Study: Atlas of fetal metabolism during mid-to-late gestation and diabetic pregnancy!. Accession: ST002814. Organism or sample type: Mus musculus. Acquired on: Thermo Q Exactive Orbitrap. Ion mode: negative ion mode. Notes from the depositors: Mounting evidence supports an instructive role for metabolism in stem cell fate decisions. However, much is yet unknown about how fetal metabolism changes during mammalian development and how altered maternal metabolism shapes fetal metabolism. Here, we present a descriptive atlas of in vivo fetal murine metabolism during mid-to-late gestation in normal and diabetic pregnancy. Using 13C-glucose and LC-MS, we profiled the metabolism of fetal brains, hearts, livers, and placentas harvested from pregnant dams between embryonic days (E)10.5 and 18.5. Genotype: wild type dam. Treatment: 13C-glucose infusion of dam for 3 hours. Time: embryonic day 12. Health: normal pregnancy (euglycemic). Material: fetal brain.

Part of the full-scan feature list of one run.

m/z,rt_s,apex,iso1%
163.017,197,1.5e5,-
182.937,197,1.2e5,-
218.068,197,6.6e4,-
276.931,197,6.1e4,-
218.112,197,4.5e4,-
142.997,197,4.3e4,-
184.933,197,3.8e4,-
139.013,197,3.0e4,-
182.045,197,3.0e4,-
197.957,197,2.7e4,-
399.057,197,2.7e4,-
445.199,197,2.5e4,-
218.088,197,2.2e4,-
235.953,197,1.7e4,-
422.035,197,1.6e4,-
297.916,197,1.5e4,-
171.076,197,1.5e4,-
344.145,197,1.4e4,-
346.048,197,1.4e4,-
392.068,200,1.8e5,16
322.076,200,1.2e5,-
182.955,200,9.9e4,-
88.011,200,7.2e4,-
456.234,200,3.9e4,-
136.006,200,3.0e4,-
182.980,200,2.9e4,-
462.190,200,2.7e4,-
256.058,200,2.6e4,-
208.028,200,2.2e4,-
212.001,200,2.0e4,-
182.943,200,1.9e4,-
77.013,200,1.8e4,-
282.102,200,1.7e4,-
90.017,203,2.2e5,-
400.053,203,1.0e5,18
132.011,203,5.3e4,-
215.066,203,4.0e4,-
146.081,203,3.6e4,-
321.080,203,3.4e4,-
184.989,203,3.0e4,-
121.064,203,2.7e4,-
219.100,203,2.1e4,-
459.195,203,2.0e4,-
200.002,203,1.8e4,-
111.032,203,1.6e4,-
198.953,206,9.0e4,-
182.956,206,8.7e4,-
429.190,206,6.3e4,21
218.113,206,5.2e4,-
218.189,206,5.1e4,-
180.040,206,4.0e4,-
218.094,206,3.4e4,-
188.055,206,2.5e4,-
266.089,206,1.9e4,-
320.894,206,1.7e4,-
257.077,206,1.5e4,-
73.028,210,1.6e5,-
236.023,210,7.7e4,-
221.029,210,2.6e4,-
86.023,210,1.6e4,-
218.136,213,5.6e4,-
124.999,213,4.2e4,-
256.093,213,2.5e4,-
164.001,216,1.9e5,-
408.114,216,1.5e5,17
88.039,216,7.5e4,-
218.065,216,5.0e4,-
400.090,216,4.3e4,-
394.091,216,2.1e4,-
430.095,216,2.0e4,-
250.978,216,1.9e4,-
407.014,216,1.7e4,-
139.000,216,1.4e4,-
71.012,219,1.3e5,-
210.985,219,6.7e4,-
181.026,219,5.0e4,-
166.073,219,4.3e4,-
370.954,219,4.3e4,-
147.065,219,3.8e4,-
215.128,219,3.6e4,-
110.974,219,3.4e4,-
166.011,219,3.1e4,-
176.001,219,2.2e4,-
416.099,219,1.9e4,-
178.993,219,1.5e4,-
183.030,222,1.1e5,-
190.071,222,1.0e5,-
72.992,222,4.9e4,-
133.060,222,4.7e4,-
166.023,222,3.5e4,-
166.010,222,3.3e4,-
103.919,222,3.3e4,-
371.037,222,2.3e4,-
328.106,222,1.5e4,-
227.991,222,1.4e4,-
142.050,225,9.7e4,-
79.955,225,7.3e4,-
100.003,225,6.2e4,-
187.999,225,5.6e4,-
105.045,225,4.2e4,-
182.996,225,3.3e4,-
216.087,225,3.2e4,-
377.105,225,3.1e4,-
175.060,225,3.1e4,-
422.073,225,1.7e4,-
373.053,225,1.6e4,-
94.982,225,1.5e4,-
103.027,225,1.5e4,-
358.879,225,1.3e4,-
199.953,225,1.2e4,-
104.042,229,7.1e4,-
193.081,229,4.3e4,-
298.105,229,3.7e4,-
166.045,229,2.6e4,-
301.072,229,2.4e4,-
417.960,229,2.3e4,-
124.006,229,1.3e4,-
89.000,232,1.3e5,-
170.019,232,4.2e4,-
165.959,232,3.7e4,-
166.039,232,3.5e4,-
386.039,232,3.0e4,-
206.012,232,2.9e4,-
379.171,232,2.7e4,-
139.997,232,2.6e4,-
112.050,235,2.3e5,-
92.041,235,1.5e5,-
182.955,235,9.6e4,-
150.022,235,5.3e4,-
165.992,235,4.1e4,-
74.023,235,3.1e4,-
341.989,235,3.0e4,-
94.969,235,2.6e4,-
84.950,235,2.3e4,-
169.016,235,2.1e4,-
202.071,235,1.8e4,-
216.123,235,1.7e4,-
278.124,235,1.6e4,-
182.988,238,1.0e5,-
199.038,238,7.6e4,-
235.071,238,7.0e4,-
350.108,238,6.7e4,-
82.953,238,5.7e4,-
164.047,238,5.6e4,-
164.126,238,5.2e4,-
351.132,238,5.0e4,-
164.092,238,4.8e4,-
164.063,238,4.2e4,-
377.141,238,3.3e4,-
167.016,238,3.2e4,-
166.030,238,3.1e4,-
362.968,238,3.1e4,-
208.060,238,2.6e4,-
240.143,238,2.2e4,-
179.010,238,1.9e4,-
89.017,241,1.6e5,-
338.036,241,1.6e5,11
339.982,241,1.5e5,-
90.035,241,1.3e5,-
147.044,241,1.0e5,-
182.896,241,9.6e4,-
248.053,241,3.7e4,-
201.056,241,3.7e4,-
375.158,241,3.5e4,-
258.078,241,2.4e4,-
198.112,241,2.3e4,-
470.007,241,2.2e4,-
259.920,241,2.0e4,-
330.130,241,2.0e4,-
411.108,241,1.7e4,-
272.981,241,1.5e4,-
90.003,245,1.9e5,-
188.051,245,1.5e5,-
192.064,245,1.3e5,-
359.124,245,9.2e4,-
115.019,245,7.2e4,-
222.015,245,5.5e4,-
93.037,245,5.1e4,-
204.063,245,5.0e4,-
223.018,245,4.7e4,-
366.962,245,4.0e4,-
85.003,245,2.9e4,-
164.034,245,2.9e4,-
234.097,245,2.7e4,-
224.082,245,2.3e4,-
217.051,245,2.1e4,-
189.982,245,1.8e4,-
187.048,248,1.7e5,-
224.021,248,1.6e5,17
221.011,248,1.4e5,-
206.046,248,1.2e5,-
183.041,248,7.8e4,-
273.985,248,7.4e4,-
296.099,248,5.7e4,-
298.913,248,5.2e4,-
269.978,248,4.3e4,-
179.058,248,4.2e4,-
410.086,248,4.0e4,-
95.004,248,4.0e4,-
334.026,248,3.9e4,-
211.007,248,3.7e4,-
162.022,248,3.1e4,-
133.030,248,3.1e4,-
369.972,248,2.3e4,-
148.060,248,2.3e4,-
167.052,248,2.3e4,-
107.049,248,1.9e4,-
163.039,248,1.7e4,-
288.985,251,2.3e5,12
89.027,251,2.1e5,-
89.029,251,1.7e5,-
291.995,251,1.3e5,-
223.038,251,8.7e4,-
118.029,251,4.0e4,-
411.088,251,3.7e4,-
166.956,251,3.4e4,-
236.093,251,3.4e4,-
408.140,251,3.2e4,-
257.924,251,2.9e4,-
243.061,251,2.7e4,-
220.146,251,2.4e4,-
260.059,251,2.4e4,-
280.902,251,2.3e4,-
80.010,251,2.2e4,-
137.023,251,2.1e4,-
119.044,251,2.1e4,-
172.060,251,2.0e4,-
224.092,251,2.0e4,-
361.149,251,2.0e4,-
245.077,254,2.1e5,11
360.070,254,1.9e5,16
270.975,254,1.3e5,-
250.036,254,1.1e5,-
217.034,254,1.1e5,18
122.966,254,7.4e4,-
287.989,254,7.2e4,-
233.083,254,6.0e4,-
174.039,254,4.9e4,-
328.044,254,2.6e4,-
194.939,254,2.5e4,-
140.977,254,2.4e4,-
272.018,254,2.4e4,-
317.016,254,2.1e4,-
117.037,254,2.0e4,-
305.087,254,1.9e4,-
159.029,254,1.8e4,-
297.916,254,1.8e4,-
72.968,254,1.7e4,-
238.043,254,1.6e4,-
91.039,257,2.3e5,-
92.036,257,2.0e5,-
115.002,257,1.3e5,-
92.045,257,7.7e4,-
239.039,257,7.7e4,-
258.920,257,7.4e4,-
89.036,257,6.2e4,-
154.946,257,5.4e4,-
229.092,257,3.1e4,-
219.076,257,3.0e4,-
110.034,257,2.6e4,-
93.016,257,2.6e4,-
288.057,257,2.4e4,-
138.940,257,2.3e4,-
90.017,261,1.0e5,-
226.082,261,9.7e4,-
145.013,261,5.5e4,-
151.994,261,5.4e4,-
343.062,261,3.9e4,-
92.045,261,3.6e4,-
184.894,261,3.5e4,-
342.013,261,3.3e4,-
184.951,261,3.1e4,-
250.144,261,2.6e4,-
372.970,261,2.5e4,-
185.044,261,2.2e4,-
94.049,261,2.1e4,-
174.953,261,2.0e4,-
157.012,261,1.3e4,-
325.966,264,2.0e5,-
135.030,264,1.5e5,-
298.023,264,1.5e5,-
182.898,264,1.1e5,-
79.956,264,8.7e4,-
151.951,264,8.6e4,-
396.070,264,7.3e4,-
398.086,264,6.8e4,-
173.983,264,6.3e4,-
153.000,264,4.8e4,-
304.052,264,4.6e4,-
197.021,264,4.3e4,-
174.076,264,3.8e4,-
166.060,264,3.1e4,-
324.165,264,2.6e4,-
403.944,264,2.4e4,-
207.076,267,2.1e5,10
130.040,267,1.5e5,-
301.999,267,7.3e4,-
201.112,267,4.6e4,-
130.080,267,4.3e4,-
142.995,267,3.0e4,-
160.948,267,2.8e4,-
150.016,267,2.5e4,-
122.071,267,2.4e4,-
106.979,267,2.3e4,-
200.002,267,1.8e4,-
220.092,271,1.5e5,18
218.085,271,8.9e4,-
308.073,271,8.4e4,-
151.980,271,5.8e4,-
106.942,271,3.8e4,-
363.089,271,3.6e4,-
272.108,271,3.0e4,-
196.072,271,2.9e4,-
166.110,271,2.8e4,-
131.083,271,2.5e4,-
144.044,271,2.5e4,-
370.091,271,2.4e4,-
152.019,271,1.9e4,-
551.205,271,1.6e4,-
235.953,274,2.2e5,-
270.101,274,9.1e4,-
130.125,274,7.6e4,-
219.089,274,7.6e4,-
306.057,274,7.0e4,-
236.979,274,6.2e4,-
281.098,274,6.1e4,-
152.050,274,5.6e4,-
273.075,274,5.6e4,-
280.078,274,5.0e4,-
350.097,274,3.3e4,-
177.058,274,2.4e4,-
286.090,274,2.4e4,-
101.979,274,2.0e4,-
256.093,274,1.8e4,-
467.223,274,1.7e4,-
128.018,274,1.5e4,-
156.102,274,1.5e4,-
151.039,274,1.4e4,-
266.115,277,1.0e5,-
176.055,277,9.2e4,-
348.090,277,8.5e4,20
236.004,277,6.6e4,-
130.070,277,6.3e4,-
300.119,277,4.6e4,-
250.067,277,3.9e4,-
130.090,277,3.5e4,-
444.197,277,3.4e4,-
256.066,277,2.7e4,-
142.086,277,1.8e4,-
171.003,277,1.5e4,-
204.114,280,1.0e5,-
179.065,280,4.4e4,-
152.009,280,3.7e4,-
123.987,280,2.5e4,-
157.060,280,1.5e4,-
160.124,283,9.6e4,-
130.102,283,6.9e4,-
157.015,283,6.5e4,-
112.014,283,6.5e4,-
136.006,283,5.7e4,-
131.044,283,4.9e4,-
220.118,283,4.8e4,-
131.008,283,4.8e4,-
137.026,283,3.2e4,-
185.092,283,2.8e4,-
584.302,283,1.7e4,-
322.113,283,1.6e4,-
275.934,283,1.4e4,-
390.133,287,1.0e5,-
156.012,287,1.0e5,-
144.974,287,9.5e4,-
253.049,287,7.6e4,-
184.097,287,6.2e4,-
146.063,287,5.5e4,-
209.040,287,3.5e4,-
215.103,287,2.9e4,-
148.061,287,2.8e4,-
166.077,287,2.6e4,-
158.018,287,2.5e4,-
132.047,287,2.5e4,-
381.187,287,2.2e4,-
178.062,287,2.0e4,-
113.025,287,1.9e4,-
222.125,287,1.7e4,-
189.087,287,1.6e4,-
94.976,287,1.6e4,-
128.070,287,1.6e4,-
245.113,287,1.3e4,-
126.018,290,2.3e5,-
195.043,290,1.0e5,18
182.938,290,9.1e4,-
342.122,290,7.2e4,-
130.103,290,4.4e4,-
198.054,290,3.4e4,-
296.073,290,3.4e4,-
232.025,290,3.2e4,-
231.023,290,3.0e4,-
146.049,290,2.8e4,-
130.013,290,2.2e4,-
265.085,290,2.2e4,-
